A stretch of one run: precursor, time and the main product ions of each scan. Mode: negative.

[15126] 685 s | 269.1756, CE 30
(186.918, 51) (269.179, 100)

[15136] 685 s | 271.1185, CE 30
(154.199, 27) (271.118, 100)

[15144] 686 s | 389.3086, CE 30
(59.014, 100) (60.372, 6) (72.013, 6) (97.746, 7) (137.289, 6) (150.965, 6) (186.504, 6) (286.482, 7)

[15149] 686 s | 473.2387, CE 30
(59.014, 100) (69.069, 34) (87.008, 50)

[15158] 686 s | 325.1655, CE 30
(72.677, 100) (79.487, 94) (179.533, 91)

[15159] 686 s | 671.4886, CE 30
(226.110, 84) (234.017, 85) (390.781, 100) (587.753, 79)

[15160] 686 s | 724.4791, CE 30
(76.097, 81) (178.017, 94) (362.721, 100) (369.699, 84) (597.212, 88)

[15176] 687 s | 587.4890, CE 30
(73.882, 64) (246.909, 77) (286.727, 76) (324.111, 100) (329.345, 72) (435.949, 77)

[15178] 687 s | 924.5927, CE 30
(122.146, 5) (141.017, 100) (261.092, 5) (342.862, 5) (362.415, 6) (746.101, 5)

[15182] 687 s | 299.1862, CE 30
(59.014, 46) (73.029, 42) (75.046, 37) (87.009, 34) (113.060, 50) (184.050, 35) (299.188, 100)

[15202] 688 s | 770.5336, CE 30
(253.217, 12) (255.233, 6) (267.234, 9) (279.233, 100) (280.236, 24) (281.247, 26) (282.252, 15) (283.263, 33) (688.492, 5) (770.534, 26)

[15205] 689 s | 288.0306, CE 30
(59.014, 100) (62.921, 2) (185.963, 5) (203.973, 13) (227.973, 17) (228.982, 4)

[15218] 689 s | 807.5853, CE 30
(168.044, 8) (247.026, 5) (257.228, 21) (283.264, 16) (301.217, 100) (346.274, 6) (524.337, 14) (692.621, 6) (733.590, 8) (734.591, 9)

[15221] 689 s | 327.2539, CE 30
(59.014, 34) (78.973, 16) (80.538, 16) (166.556, 18) (327.256, 100)

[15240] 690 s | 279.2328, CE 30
(253.882, 9) (279.233, 100)

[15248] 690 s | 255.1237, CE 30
(255.087, 1) (255.124, 1) (255.197, 12) (255.232, 100) (255.260, 1) (255.269, 1)

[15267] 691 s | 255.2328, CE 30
(255.123, 1) (255.161, 1) (255.197, 13) (255.232, 100) (255.260, 2) (255.287, 1) (255.302, 1)

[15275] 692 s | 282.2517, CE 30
(99.045, 9) (130.966, 7) (159.053, 6) (282.252, 100)

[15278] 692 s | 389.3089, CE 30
(59.014, 100) (87.009, 10) (299.147, 7) (322.025, 6)

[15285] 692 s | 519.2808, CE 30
(59.014, 100) (75.009, 28) (80.071, 32) (113.061, 29) (220.956, 30) (269.927, 29) (314.269, 28) (392.850, 33) (394.394, 36)

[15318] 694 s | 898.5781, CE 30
(140.935, 4) (141.017, 100) (205.038, 4) (267.233, 6) (281.343, 4) (494.443, 5) (734.327, 4)

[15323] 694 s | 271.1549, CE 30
(59.014, 59) (71.958, 49) (87.009, 76) (196.890, 47) (271.157, 100)

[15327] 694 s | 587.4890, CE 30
(62.905, 91) (72.939, 88) (157.911, 100) (216.243, 97) (225.904, 95) (257.143, 91) (338.061, 87) (387.299, 93) (421.821, 90) (583.929, 96)

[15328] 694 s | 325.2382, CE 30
(68.086, 23) (325.239, 100)

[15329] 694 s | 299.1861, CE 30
(57.035, 53) (59.014, 76) (87.009, 56) (299.189, 100)

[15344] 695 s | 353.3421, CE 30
(59.014, 87) (62.638, 88) (81.662, 92) (87.428, 100) (93.785, 96) (143.358, 79) (162.324, 85)

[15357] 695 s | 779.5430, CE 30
(168.043, 5) (224.070, 7) (267.232, 19) (269.249, 56) (270.252, 6) (277.219, 8) (295.265, 25) (303.233, 100) (304.239, 9) (305.248, 41)

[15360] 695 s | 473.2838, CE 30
(59.014, 32) (127.756, 8) (166.868, 7) (473.281, 100)

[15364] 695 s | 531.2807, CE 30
(59.014, 100) (143.071, 71) (163.111, 55) (190.188, 53) (253.207, 56) (395.255, 54)

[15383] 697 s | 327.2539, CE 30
(59.014, 45) (88.056, 17) (102.924, 21) (113.061, 24) (226.859, 17) (309.247, 20) (327.257, 100)

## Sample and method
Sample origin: Caenorhabditis elegans
MS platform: Thermo Orbitrap ID-X Tribrid
Preparation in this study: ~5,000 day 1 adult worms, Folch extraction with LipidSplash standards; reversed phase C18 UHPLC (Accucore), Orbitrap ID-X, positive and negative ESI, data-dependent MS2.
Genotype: wild type
Time: day 1 adult
Method: negative mode lipidomics, C18
Medium: NGM plates with OP50, 51 mM NaCl
Material: whole worms (day 1 adults)
Data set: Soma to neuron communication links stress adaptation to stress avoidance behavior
